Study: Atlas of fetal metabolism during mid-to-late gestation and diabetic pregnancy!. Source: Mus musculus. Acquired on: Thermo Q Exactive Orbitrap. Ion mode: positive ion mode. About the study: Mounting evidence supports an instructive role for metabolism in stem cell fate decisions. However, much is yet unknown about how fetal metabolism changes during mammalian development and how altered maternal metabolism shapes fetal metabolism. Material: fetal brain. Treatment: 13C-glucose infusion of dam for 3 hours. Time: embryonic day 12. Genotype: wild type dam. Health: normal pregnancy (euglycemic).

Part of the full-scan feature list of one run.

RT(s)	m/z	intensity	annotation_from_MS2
88	724.5254	6.9e5
88	740.5198	6.5e5
88	728.5199	6.4e5
88	351.2422	6.1e5
88	389.2526	5.9e5
88	744.5512	5.5e5
88	86.9512	5.4e5
88	718.5359	5.2e5
88	748.5238	5.0e5
88	804.5520	4.9e5
88	256.8497	4.8e5
88	794.6021	4.6e5
88	294.8599	4.6e5
88	792.5504	4.4e5
88	800.5774	4.2e5
88	805.5561	4.1e5
88	716.5197	4.0e5
88	429.3714	3.9e5
88	350.2057	3.7e5
88	621.3086	3.6e5
88	434.7791	3.5e5
88	81.1700	3.4e5
88	742.5346	3.1e5
88	816.5722	3.1e5
88	854.5679	2.9e5
88	742.6345	2.8e5
88	527.3352	2.6e5
88	87.0627	2.5e5
88	628.1934	2.5e5
88	862.6276	2.5e5
88	629.1935	2.4e5
90	760.5822	2.9e7	PC 34:1, C42H82NO8P [M+H]+
90	732.5513	2.8e7
90	758.5668	1.9e7
90	502.3147	1.1e7	C29H44NO6+
90	786.5979	7.8e6	PC 36:2, C44H84NO8P [M+H]+
90	784.5818	7.7e6
90	730.5357	6.1e6
90	706.5357	6.0e6	PC 30:0, C38H76NO8P [M+H]+
90	704.5201	4.1e6
